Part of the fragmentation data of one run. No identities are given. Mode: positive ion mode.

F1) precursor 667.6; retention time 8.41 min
> 25 %: [650.3	634.3	562.0	550.5	647.7	507.7]
5–25 %: [649.2	665.8]

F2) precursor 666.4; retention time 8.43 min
> 25 %: [569.7	313.9	464.8	633.9]
5–25 %: [582.0	654.1	356.9	445.4]

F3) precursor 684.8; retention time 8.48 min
> 25 %: [428.7	429.8]
5–25 %: [358.4	444.7	354.8]
≤ 5 %: [359.5	666.6	298.5	355.7	357.6	683.1	340.8	684.9	668.6	285.7	488.7]

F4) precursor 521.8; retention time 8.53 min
> 25 %: [409.6	395.5]
5–25 %: [351.3	522.0	333.7]
≤ 5 %: [394.6	350.6	297.3	332.7	287.7	377.7	381.6	489.7	299.4	331.7	298.6	503.2	327.9	380.6	475.7]

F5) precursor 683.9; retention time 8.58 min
> 25 %: [428.7	358.4]
5–25 %: [354.8	683.8]
≤ 5 %: [298.5	284.7	238.3	444.7	488.7	268.9	446.5	427.9	264.7	266.7	640.9	372.6	619.3]

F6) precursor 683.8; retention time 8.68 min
> 25 %: [428.7	358.3]
5–25 %: [354.8	683.9]
≤ 5 %: [284.7	298.6	666.5	268.8	340.7	238.5	446.8	294.6	488.9	266.7	444.7	226.8	224.5]

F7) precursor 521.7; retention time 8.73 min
> 25 %: [409.6	395.5]
5–25 %: [333.6	350.9	297.6	408.7]
≤ 5 %: [381.5	351.7	298.8	504.9	221.7	521.8	300.4	239.2	498.8	283.4	377.5	502.8	337.4	400.8	506.0	287.8	431.0	282.6	393.9	489.2	407.7	245.8	301.5	512.4	388.7	344.6	397.8	475.5	513.5]

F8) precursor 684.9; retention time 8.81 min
> 25 %: [428.8	429.8]
5–25 %: [358.5	354.7	359.6]
≤ 5 %: [683.2	650.7	684.8	666.4	444.7	284.6	667.7	238.2	356.0	445.8	414.8]

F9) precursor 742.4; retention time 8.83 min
> 25 %: [742.2	643.8	579.4	706.6	710.9]
5–25 %: [513.3	681.2	530.2	708.2	648.7	720.6	678.4]

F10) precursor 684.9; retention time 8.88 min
> 25 %: [428.8	429.8]
5–25 %: [358.4	354.8	359.4	685.0]
≤ 5 %: [355.8	444.6	666.6	298.5	447.6	284.7	356.7	340.7	237.7	667.5	280.8	445.9	361.8	357.4]

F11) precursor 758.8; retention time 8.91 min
> 25 %: [502.7	298.5	428.7]
5–25 %: [358.5	280.9	503.7	740.4	299.5	266.5	354.9]
≤ 5 %: [429.7	344.3	357.8	414.8	297.3	518.7	282.6	294.6	281.9	325.2	757.0	611.2	249.0	643.0	284.2	724.4	563.6	519.7]

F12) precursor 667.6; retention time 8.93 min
> 25 %: [648.7	649.7	603.8	349.0	565.8	635.8	554.5	494.6]
5–25 %: [533.7]

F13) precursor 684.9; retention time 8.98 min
> 25 %: [428.8	429.8]
5–25 %: [358.5	359.5	354.8	684.8	355.7]
≤ 5 %: [666.6	444.8	284.6	446.1	357.6	595.8	340.7]

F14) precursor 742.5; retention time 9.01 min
> 25 %: [725.0	742.5	358.7]
5–25 %: [370.0	636.2]

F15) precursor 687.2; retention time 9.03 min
> 25 %: [431.7	430.8	429.7]
5–25 %: [355.7	361.5	358.0	360.2	428.8	356.7	654.6	669.3	358.9	238.1]
≤ 5 %: [340.8	371.5	354.9	285.0	373.7	227.7	466.7	678.4	342.0	575.1	301.6	447.2	280.8	327.9	463.3	490.6	520.9	295.6	670.2]

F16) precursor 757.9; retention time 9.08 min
> 25 %: [298.5	502.7	428.7	358.4]
5–25 %: [414.8	266.8	757.8	354.7	280.9	282.7	296.4	264.8]
≤ 5 %: [324.9	284.6	344.4	740.5	518.7	312.6	357.4	582.1	297.8	297.1	342.1	300.2	752.2	299.2	295.2	501.4	705.5	371.8	340.7	282.1	323.0	539.7	741.2	416.0]

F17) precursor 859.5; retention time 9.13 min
> 25 %: [857.6	859.2	816.5]
5–25 %: [458.5	535.0	383.0	709.0	796.6	750.6]
≤ 5 %: [850.7	855.9]

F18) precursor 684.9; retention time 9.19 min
> 25 %: [428.8	429.8]
5–25 %: [358.5	354.8	359.4	666.7	684.7]
≤ 5 %: [444.8	355.8	299.7	370.7	284.5	325.0	454.9]

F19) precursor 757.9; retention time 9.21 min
> 25 %: [298.5	502.7	428.7	358.4]
5–25 %: [354.7	266.7	414.8	280.8	297.2	282.5	297.8]
≤ 5 %: [757.9	502.0	444.6	588.3	268.7	344.5	562.5	264.9	284.5	357.3	740.5	362.2	372.4	312.5	280.1]

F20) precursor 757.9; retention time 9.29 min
> 25 %: [298.5	502.7	428.7	280.8	358.4]
5–25 %: [297.8	414.7	282.3	354.6	266.6]
≤ 5 %: [284.7	296.0	296.8	690.5	757.9	341.8	220.6	357.6	518.7	344.5	324.9	271.0	736.4	756.3	311.4	740.1	380.8	248.8	356.7]

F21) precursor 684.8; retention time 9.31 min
> 25 %: [428.7	429.7]
5–25 %: [354.8	358.5	359.4]
≤ 5 %: [684.9	238.5	444.7	666.8	340.9	356.0	666.0	266.8	651.4	445.5]

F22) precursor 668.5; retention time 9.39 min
> 25 %: [637.5	486.4	476.2	595.3]
5–25 %: [522.7]

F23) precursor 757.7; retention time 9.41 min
> 25 %: [298.5	502.7	428.7]
5–25 %: [358.3	280.9	282.4	297.2	414.5	354.7	266.8]
≤ 5 %: [284.6	444.5	344.6	368.5	249.0	295.7	501.8	313.0	342.1	740.4	312.3	268.8	325.2	327.0	527.0	370.7	238.3	289.8]

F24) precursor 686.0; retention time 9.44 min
> 25 %: [429.8	430.8	428.8]
5–25 %: [358.3	359.5	360.4	685.9	354.8	356.7	284.7	446.4	445.5]
≤ 5 %: [342.4	684.0	266.8	448.3	667.9	355.7	286.9	651.4	447.7	285.8	642.0]

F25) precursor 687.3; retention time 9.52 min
> 25 %: [431.7	430.8	429.8	428.7]
5–25 %: [358.3	284.3	359.4	356.9	360.4	354.8	653.6	546.3	355.9]
≤ 5 %: [325.4	679.2	561.6	296.5	343.9	361.6	239.3	238.1	447.7	556.7	669.4	572.0	252.9	299.6	642.8	370.8	226.7	446.7	240.5	491.0	445.7	285.6	373.8]

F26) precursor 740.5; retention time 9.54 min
> 25 %: [740.9	730.8]
5–25 %: [527.6	671.7	376.5	708.0	722.1]
≤ 5 %: [496.6]

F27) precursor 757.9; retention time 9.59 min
> 25 %: [298.4	502.7	428.7]
5–25 %: [358.3	280.9	266.7	282.5	284.5	354.7]
≤ 5 %: [414.7	757.9	325.1	340.7	444.7	281.6	502.0	446.3	238.5	738.9	220.2	268.4	574.5	341.7	344.6]

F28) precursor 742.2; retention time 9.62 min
> 25 %: [742.1	358.0	497.7	368.3	306.9	480.9]
5–25 %: [530.0	698.1	725.9	615.9]
≤ 5 %: [710.1]

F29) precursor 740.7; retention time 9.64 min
> 25 %: [740.9	498.3	708.8]
5–25 %: [681.1	722.3	511.8	651.6	305.9	725.8	681.8	629.1]

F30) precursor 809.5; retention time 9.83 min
> 25 %: [751.8	749.9	738.8	793.3	790.4	794.8]
5–25 %: [765.0	692.0	724.1	776.5	800.4	678.8	530.5	748.7	777.2	559.5	655.9	677.3	778.8	722.8	582.1]

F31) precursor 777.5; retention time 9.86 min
> 25 %: [744.8	746.9	566.4	741.6	543.5	530.5	402.2	762.1]
5–25 %: [716.2	584.5	386.5	732.2	642.2	660.1]

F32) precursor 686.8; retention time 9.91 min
> 25 %: [430.7	429.7	428.8]
5–25 %: [431.7	354.7	358.3	356.8	360.4	446.7]
≤ 5 %: [359.3	668.8	686.9	355.8	361.3	445.8]

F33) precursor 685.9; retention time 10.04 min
> 25 %: [429.8	428.8	430.8]
5–25 %: [358.4	359.5	360.4	685.9	355.8	354.8]
≤ 5 %: [445.8	371.7	356.8	239.7	667.6	446.8	666.9	284.8	489.5	444.9	342.0	269.8]

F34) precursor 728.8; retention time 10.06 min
> 25 %: [664.1	690.6	692.8	665.3	683.9	512.8]
5–25 %: [710.3	337.7	527.3	478.9	628.0	372.0	640.9	656.5	540.1	613.9	500.6	729.0	588.3	440.2	696.9	669.2	354.3]

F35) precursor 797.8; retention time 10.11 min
> 25 %: [737.9	782.5	589.9	770.1	739.4	556.3	798.0	709.1	694.7	752.8]
5–25 %: [778.7	737.0	432.6	619.7	724.0	574.6	635.3	722.3	707.7	781.0	649.9]

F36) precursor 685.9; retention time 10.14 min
> 25 %: [429.8	430.8	428.8]
5–25 %: [354.8	358.6	360.4	359.6	684.1	667.6	685.9	355.8	445.7]
≤ 5 %: [446.6	284.7	356.8	371.8	357.7	444.7	298.8	448.4	428.2]

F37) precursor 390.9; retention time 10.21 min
> 25 %: [148.9	278.7	166.7]
5–25 %: [260.4]
≤ 5 %: [112.1	112.7	259.5	258.8	391.0	277.8	358.6	256.0]

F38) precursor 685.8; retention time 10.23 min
> 25 %: [429.8	428.7	430.8]
5–25 %: [354.8	355.8	358.6	359.6	685.7	360.6	667.5	446.9]
≤ 5 %: [356.7	445.8	651.6	444.8	649.3]

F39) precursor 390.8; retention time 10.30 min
> 25 %: [148.9	278.6	166.6]
5–25 %: [260.0	260.6]
≤ 5 %: [112.7	112.0	277.8	148.1]

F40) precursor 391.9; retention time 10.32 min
> 25 %: [278.6	148.9	260.3	166.6]
5–25 %: [112.7]
≤ 5 %: [258.6	259.3	277.6	149.7	329.2	279.7	174.1]

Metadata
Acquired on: LCQ Advantage
Preparation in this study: Culture extracts fractionated into seven fractions (A-G), each run in triplicate; LC-MS/MS on an LCQ Advantage ion trap.
Treatment: untreated
Run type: medium control
Project: Biofilm inhibitor taurolithocholic acid alters colony morphology, specialized metabolism, and virulence of Pseudomonas aeruginosa
Tags: Bile acids, biofilms, taurolithocholic acid
